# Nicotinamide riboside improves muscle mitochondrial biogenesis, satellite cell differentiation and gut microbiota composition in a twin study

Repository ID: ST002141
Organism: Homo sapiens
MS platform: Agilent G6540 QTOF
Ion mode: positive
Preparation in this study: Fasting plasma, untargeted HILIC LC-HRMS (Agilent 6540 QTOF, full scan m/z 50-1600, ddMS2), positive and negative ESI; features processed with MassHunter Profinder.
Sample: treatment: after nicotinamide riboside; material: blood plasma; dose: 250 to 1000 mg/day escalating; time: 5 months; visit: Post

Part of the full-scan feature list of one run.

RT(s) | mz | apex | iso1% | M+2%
67 | 360.274 | 1.3e4 | 24 | 5
67 | 432.311 | 8.5e3 | 32 | 9
67 | 142.123 | 5.7e3 | - | -
67 | 220.118 | 4.9e3 | - | -
67 | 526.431 | 3.7e3 | - | -
67 | 350.326 | 2.7e3 | 27 | -
68 | 647.511 | 8.3e3 | 47 | 9
68 | 450.321 | 6.8e3 | 36 | 7
68 | 120.066 | 5.4e3 | - | -
68 | 358.259 | 5.2e3 | 23 | -
69 | 139.050 | 7.2e3 | - | -
69 | 284.186 | 2.4e3 | - | -
70 | 260.186 | 3.1e4 | 16 | -
70 | 192.159 | 2.0e4 | 11 | -
70 | 144.982 | 8.8e3 | 7 | 45
70 | 508.376 | 7.1e3 | 28 | -
70 | 100.075 | 2.5e3 | - | -
71 | 550.386 | 2.8e3 | 34 | -
71 | 302.196 | 2.6e3 | - | -
72 | 568.339 | 2.5e4 | 33 | 23
72 | 506.360 | 5.3e3 | 33 | -
72 | 544.340 | 4.6e4 | 30 | -
72 | 494.360 | 3.5e3 | 36 | -
73 | 546.354 | 2.2e4 | 29 | -
74 | 524.371 | 2.2e5 | 26 | 5
74 | 103.956 | 3.1e3 | - | -
74 | 480.345 | 7.4e4 | 26 | 5
74 | 1045.717 | 7.5e3 | 57 | -
74 | 1001.691 | 3.4e3 | 46 | -
75 | 522.356 | 2.9e5 | 25 | -
75 | 542.324 | 1.4e4 | 31 | -
75 | 1043.701 | 6.5e3 | 62 | -
75 | 578.419 | 2.6e3 | 38 | -
76 | 592.469 | 5.9e3 | 32 | -
76 | 510.355 | 1.4e4 | 34 | 6
76 | 1041.686 | 7.0e3 | 46 | -
76 | 118.122 | 3.0e3 | - | -
77 | 520.341 | 3.8e5 | 27 | -
77 | 552.402 | 6.1e3 | 32 | -
77 | 508.341 | 3.0e3 | - | -
78 | 332.244 | 5.8e4 | 19 | 3
78 | 1015.674 | 3.4e4 | 53 | 29
78 | 534.296 | 3.5e3 | 33 | -
78 | 478.330 | 3.2e3 | 36 | -
79 | 496.341 | 1.1e6 | 26 | 4
79 | 991.675 | 7.2e4 | 52 | 16
79 | 518.324 | 1.5e4 | 27 | -
79 | 572.369 | 5.8e3 | 33 | -
79 | 1013.655 | 2.9e3 | 44 | -
79 | 568.341 | 2.1e5 | 32 | 20
79 | 550.388 | 2.2e4 | 33 | -
79 | 1063.674 | 2.1e4 | 62 | -
79 | 564.439 | 3.8e3 | 38 | -
80 | 494.325 | 2.6e4 | 28 | -
80 | 1019.704 | 1.2e4 | 51 | 16
80 | 1039.673 | 1.2e4 | 62 | -
80 | 538.389 | 4.9e3 | 31 | 8
80 | 1111.672 | 4.2e3 | 71 | 64
80 | 1087.672 | 3.2e3 | 62 | -
80 | 544.341 | 2.7e5 | 28 | -
80 | 1091.702 | 7.0e3 | 52 | -
80 | 536.372 | 3.5e3 | - | -
80 | 570.458 | 2.4e3 | - | -
81 | 548.369 | 1.5e4 | 30 | -
81 | 289.047 | 1.2e4 | 14 | 48
81 | 482.324 | 6.5e3 | 24 | 9
81 | 158.104 | 4.3e3 | - | -
81 | 1089.686 | 3.4e3 | 61 | -
82 | 114.066 | 2.4e6 | 4 | -
82 | 227.126 | 1.2e6 | 9 | 1
82 | 546.355 | 8.0e4 | 29 | -
82 | 1067.702 | 1.6e4 | 58 | -
82 | 86.071 | 1.2e4 | - | -
82 | 59.060 | 5.6e3 | - | -
82 | 524.372 | 1.0e6 | 28 | 5
82 | 172.120 | 2.4e3 | - | -
83 | 1045.718 | 7.2e4 | 53 | -
83 | 158.155 | 4.7e3 | - | -
83 | 86.096 | 3.3e3 | - | -
83 | 199.155 | 2.4e3 | - | -
83 | 1567.064 | 2.3e3 | 89 | 96
83 | 522.356 | 1.8e6 | 25 | -
83 | 542.324 | 8.3e4 | 32 | -
83 | 246.170 | 2.0e4 | 15 | -
83 | 1065.686 | 1.3e4 | 51 | -
83 | 504.344 | 3.0e3 | 30 | -
84 | 1043.703 | 9.4e4 | 53 | -
84 | 1063.670 | 1.0e4 | 67 | -
84 | 1031.702 | 8.4e3 | 54 | -
85 | 1041.687 | 1.2e5 | 48 | -
85 | 510.356 | 1.0e5 | 25 | 4
85 | 468.308 | 1.5e4 | 20 | 4
85 | 280.155 | 7.1e3 | 16 | -
85 | 1061.655 | 5.9e3 | 66 | -
85 | 585.270 | 2.9e3 | 35 | -
85 | 682.327 | 2.8e3 | 42 | -
85 | 520.341 | 2.6e6 | 27 | -
85 | 1039.674 | 1.7e5 | 55 | -
85 | 1029.690 | 1.1e4 | 53 | -
85 | 558.295 | 3.2e3 | 23 | -
86 | 1005.693 | 7.7e3 | 53 | 16
86 | 1037.657 | 5.8e3 | 65 | -
86 | 1535.006 | 4.2e3 | 71 | 59
86 | 502.330 | 4.0e3 | 30 | -
87 | 1015.675 | 4.1e5 | 58 | 27
87 | 1511.005 | 7.7e3 | 97 | 51
87 | 508.374 | 2.9e4 | 27 | -
87 | 184.074 | 2.4e4 | 8 | 2
87 | 1003.700 | 6.7e3 | 51 | -
87 | 125.000 | 5.0e3 | - | -
88 | 496.341 | 6.3e6 | 26 | 4
88 | 991.676 | 8.4e5 | 52 | 16
88 | 1487.007 | 1.1e4 | 93 | 39
88 | 478.330 | 1.1e4 | 27 | -
88 | 166.063 | 3.0e3 | - | -
88 | 1013.657 | 2.1e4 | 53 | -
88 | 554.394 | 2.4e3 | 41 | -
88 | 313.274 | 2.3e3 | - | -
89 | 518.324 | 7.4e4 | 26 | -
89 | 989.659 | 4.1e4 | 53 | -
89 | 534.296 | 7.1e3 | 30 | 14
90 | 494.325 | 2.7e5 | 24 | -
90 | 202.180 | 1.0e4 | - | -
90 | 977.664 | 8.9e3 | 55 | 18
90 | 516.307 | 2.7e3 | 32 | -
91 | 482.326 | 9.1e4 | 24 | 5
91 | 482.359 | 9.4e4 | 25 | 3
92 | 266.139 | 3.7e3 | 16 | -
92 | 492.309 | 2.3e3 | - | -
93 | 137.046 | 4.9e4 | 5 | -
93 | 250.105 | 3.7e3 | - | -
94 | 963.641 | 2.7e3 | 60 | -
94 | 468.309 | 1.3e5 | 23 | 5
94 | 247.144 | 9.6e3 | 17 | -
94 | 338.342 | 5.8e3 | 29 | -
94 | 490.290 | 3.6e3 | 27 | -
95 | 244.155 | 5.1e3 | 20 | -
98 | 151.144 | 2.6e4 | 6 | -
98 | 76.076 | 1.8e4 | 5 | -
98 | 166.073 | 1.0e4 | 9 | -
98 | 257.150 | 4.1e3 | 17 | -
99 | 258.108 | 3.2e3 | 16 | -
99 | 194.118 | 2.7e3 | - | -
99 | 112.050 | 2.5e3 | - | -
99 | 284.295 | 2.8e3 | - | -
101 | 304.212 | 7.5e4 | 18 | 2
101 | 466.329 | 2.4e3 | - | -
102 | 143.118 | 3.1e3 | 11 | -
103 | 232.155 | 4.9e4 | 10 | 2
103 | 181.053 | 6.2e3 | - | -
104 | 526.293 | 5.8e3 | 34 | -
105 | 502.293 | 3.4e3 | 39 | -
107 | 177.103 | 2.2e4 | 13 | -
107 | 160.076 | 2.0e4 | 13 | -
107 | 540.366 | 3.9e3 | 35 | -
107 | 512.335 | 3.5e3 | 32 | -
107 | 482.326 | 2.3e3 | - | -
108 | 438.298 | 3.3e3 | 26 | -
111 | 228.196 | 2.8e3 | - | -
112 | 312.132 | 4.0e3 | 19 | -
113 | 478.293 | 4.8e3 | 24 | -
113 | 271.093 | 1.4e4 | 13 | 2
113 | 243.135 | 4.0e3 | 21 | -
115 | 240.103 | 4.2e3 | 21 | -
115 | 454.294 | 3.2e3 | 26 | -
116 | 626.303 | 2.8e3 | 39 | -
118 | 192.106 | 3.2e3 | - | -
118 | 548.275 | 9.7e3 | 28 | 11
119 | 526.293 | 3.4e4 | 30 | 11
121 | 502.293 | 2.1e4 | 32 | -
121 | 524.275 | 5.3e3 | 32 | -
121 | 352.166 | 2.8e3 | - | -
122 | 512.335 | 2.8e4 | 26 | 5
123 | 482.324 | 1.1e4 | 24 | -
123 | 504.306 | 5.0e3 | 30 | -
123 | 534.317 | 2.7e3 | 39 | 20
125 | 358.208 | 2.7e3 | 21 | -
126 | 265.119 | 1.5e5 | 14 | 1
126 | 287.101 | 5.4e4 | 14 | 2
126 | 309.156 | 1.7e4 | - | -
126 | 480.309 | 1.2e4 | 28 | -
126 | 551.211 | 1.1e4 | 30 | 6
126 | 303.075 | 7.6e3 | 20 | 12
126 | 130.050 | 5.4e3 | - | -
126 | 151.096 | 2.3e3 | - | -
129 | 314.182 | 2.7e3 | - | -
129 | 478.293 | 2.7e4 | 26 | -
129 | 500.275 | 8.6e3 | 29 | -
131 | 310.311 | 3.7e3 | - | -
132 | 454.293 | 1.6e4 | 29 | 6
132 | 476.275 | 6.4e3 | 30 | -
134 | 130.061 | 2.9e3 | - | -
135 | 160.133 | 1.3e5 | 8 | 1
135 | 218.139 | 4.7e4 | 14 | 3
142 | 250.144 | 2.9e3 | - | -
144 | 137.071 | 2.3e4 | 7 | -
154 | 160.133 | 4.7e3 | 12 | -
154 | 276.182 | 6.1e3 | 19 | -
158 | 452.394 | 2.8e3 | - | -
170 | 627.534 | 2.7e3 | 40 | -
